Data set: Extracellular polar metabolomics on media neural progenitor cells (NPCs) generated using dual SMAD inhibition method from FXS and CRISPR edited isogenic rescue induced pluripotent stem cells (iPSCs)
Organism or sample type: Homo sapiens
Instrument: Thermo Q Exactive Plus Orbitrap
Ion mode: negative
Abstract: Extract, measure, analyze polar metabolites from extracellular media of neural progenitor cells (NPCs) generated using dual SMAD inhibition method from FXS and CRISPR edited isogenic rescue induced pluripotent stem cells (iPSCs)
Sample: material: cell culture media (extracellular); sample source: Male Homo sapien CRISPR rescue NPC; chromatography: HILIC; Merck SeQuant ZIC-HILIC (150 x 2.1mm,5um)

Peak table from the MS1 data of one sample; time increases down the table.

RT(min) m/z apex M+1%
7.70 256.822 6.2e4 -
7.71 255.822 4.7e5 -
7.73 73.028 6.2e5 -
7.73 275.000 4.1e5 4
7.73 257.034 1.5e5 -
7.73 171.102 9.4e4 -
7.73 235.040 6.7e4 -
7.73 339.898 6.6e4 -
7.73 305.918 5.9e4 -
7.73 303.921 8.3e4 -
7.75 239.023 3.6e5 5
7.75 123.901 1.2e5 -
7.75 370.987 1.1e5 -
7.75 167.034 7.9e4 -
7.75 297.004 5.5e4 -
7.78 186.078 7.0e5 -
7.78 150.066 5.5e5 -
7.78 95.024 4.3e5 -
7.78 177.077 3.8e5 -
7.78 139.050 2.3e5 -
7.78 96.008 2.2e5 -
7.78 212.020 2.0e5 -
7.78 233.043 1.7e5 -
7.78 165.077 1.7e5 -
7.78 156.065 1.5e5 -
7.78 215.055 1.1e5 -
7.78 95.009 8.3e4 -
7.78 234.099 8.1e4 -
7.78 107.049 7.6e4 -
7.78 256.084 7.3e4 -
7.78 265.085 6.6e4 -
7.78 340.125 6.1e4 -
7.80 82.040 6.0e5 -
7.80 107.024 5.6e5 -
7.80 110.035 5.2e5 -
7.80 146.071 4.5e5 -
7.80 216.088 3.4e5 -
7.80 173.082 3.4e5 -
7.80 99.019 3.1e5 -
7.80 190.072 3.1e5 -
7.80 161.082 2.8e5 -
7.80 135.030 2.7e5 -
7.80 150.030 2.4e5 -
7.80 205.072 1.8e5 -
7.80 232.084 1.5e5 -
7.80 239.105 1.5e5 -
7.80 295.103 1.2e5 10
7.80 170.045 1.0e5 -
7.80 217.072 9.4e4 -
7.80 264.100 8.5e4 -
7.80 153.016 8.4e4 -
7.80 96.044 8.0e4 -
7.80 79.956 6.8e4 -
7.80 136.039 6.4e4 -
7.80 273.111 6.3e4 -
7.80 259.091 6.2e4 -
7.82 93.033 6.6e5 -
7.82 141.018 4.5e5 -
7.82 382.075 2.5e5 -
7.82 180.033 2.2e5 -
7.82 205.159 1.4e5 -
7.82 140.071 1.4e5 -
7.82 74.991 1.4e5 -
7.82 86.031 1.3e5 -
7.82 137.023 1.1e5 -
7.82 119.047 1.1e5 -
7.82 300.130 8.7e4 -
7.82 340.070 8.5e4 -
7.82 406.004 8.0e4 17
7.82 292.016 7.9e4 -
7.82 376.092 5.6e4 -
7.83 306.100 9.8e4 -
7.85 211.076 6.0e5 -
7.85 316.115 3.1e5 18
7.85 72.008 2.9e5 -
7.85 154.050 1.4e5 -
7.85 81.033 1.3e5 -
7.85 89.036 1.2e5 -
7.85 215.048 1.2e5 -
7.85 227.992 7.6e4 -
7.85 373.129 7.1e4 -
7.87 155.058 7.2e5 -
7.87 80.964 5.9e5 -
7.87 154.054 4.1e5 -
7.87 376.082 1.8e5 -
7.87 335.129 1.7e5 -
7.87 153.999 1.2e5 -
7.87 207.080 1.0e5 -
7.87 295.097 9.0e4 -
7.87 227.068 6.8e4 -
7.87 317.000 5.7e4 -
7.87 309.132 5.5e4 -
7.87 394.092 1.5e5 -
7.87 262.093 1.2e5 -
7.87 353.089 8.2e4 -
7.87 496.179 6.6e4 -
7.89 150.066 6.8e5 -
7.89 93.008 6.7e5 -
7.89 108.019 6.3e5 -
7.89 147.067 6.2e5 -
7.89 172.062 6.1e5 -
7.89 189.077 5.7e5 -
7.89 198.078 5.7e5 -
7.89 162.066 5.4e5 -
7.89 202.073 5.4e5 -
7.89 176.043 5.1e5 -
7.89 144.056 4.9e5 -
7.89 173.046 4.4e5 -
7.89 187.062 4.3e5 -
7.89 108.055 4.2e5 -
7.89 184.061 4.1e5 -
7.89 213.089 3.5e5 -
7.89 158.046 3.4e5 -
7.89 214.073 3.4e5 -
7.89 135.055 3.1e5 -
7.89 150.030 2.9e5 -
7.89 135.029 2.7e5 -
7.89 196.062 2.6e5 -
7.89 164.046 2.5e5 -
7.89 228.089 2.5e5 -
7.89 97.039 2.4e5 -
7.89 193.072 2.2e5 -
7.89 164.082 2.2e5 -
7.89 229.084 2.1e5 -
7.89 226.072 2.1e5 -
7.89 132.019 2.0e5 -
7.89 255.100 1.9e5 -
7.89 212.094 1.8e5 -
7.89 113.034 1.8e5 -
7.89 122.071 1.7e5 -
7.89 199.062 1.6e5 -
7.89 328.028 1.6e5 -
7.89 190.062 1.5e5 -
7.89 412.103 1.4e5 -
7.89 138.055 1.3e5 -
7.89 278.116 1.2e5 -
7.89 152.082 1.2e5 -
7.89 365.052 1.1e5 -
7.89 97.180 1.0e5 -
7.89 271.095 9.5e4 -
7.89 180.077 9.3e4 -
7.89 231.100 9.2e4 -
7.89 222.078 8.2e4 -
7.89 233.067 7.8e4 -
7.89 270.100 7.4e4 -
7.89 78.958 7.2e4 -
7.89 236.052 7.1e4 -
7.89 296.127 6.8e4 -
7.89 268.095 6.8e4 -
7.89 237.078 6.8e4 -
7.89 221.067 6.7e4 -
7.89 238.074 6.6e4 -
7.89 240.100 6.4e4 -
7.92 73.028 7.3e5 -
7.92 196.072 6.4e5 -
7.92 242.052 2.1e5 -
7.92 153.030 2.0e5 -
7.92 215.024 1.8e5 -
7.92 110.975 1.7e5 -
7.92 118.046 1.4e5 -
7.92 140.034 1.0e5 -
7.92 336.131 6.2e4 -
7.92 395.096 5.6e4 -
7.92 252.030 5.8e4 -
7.94 217.082 3.5e5 -
7.94 127.039 1.5e5 -
7.94 463.094 1.4e5 -
7.94 280.979 1.4e5 -
7.94 144.066 1.2e5 -
7.94 78.973 9.1e4 -
7.94 383.078 6.2e4 -
7.95 473.240 6.1e4 -
7.96 80.964 6.1e5 -
7.96 349.162 1.6e5 -
7.96 120.037 1.0e5 -
7.96 174.954 9.3e4 -
7.96 154.074 9.3e4 -
7.99 106.980 7.3e5 -
7.99 148.990 5.9e5 -
7.99 149.045 5.1e5 -
7.99 293.176 3.8e5 -
7.99 144.037 2.4e5 -
7.99 417.188 2.0e5 31
7.99 226.083 1.7e5 -
7.99 153.016 1.6e5 -
7.99 182.056 1.5e5 -
7.99 232.028 1.3e5 -
7.99 262.083 1.3e5 -
7.99 238.083 1.1e5 -
7.99 115.027 1.1e5 -
7.99 280.095 7.1e4 -
7.99 221.154 7.0e4 -
7.99 155.946 6.2e4 -
7.99 417.210 6.1e4 -
7.99 417.155 3.6e5 20
7.99 367.130 2.2e5 -
7.99 282.034 1.9e5 -
7.99 298.990 1.9e5 -
7.99 307.085 1.3e5 -
8.01 359.120 7.1e5 15
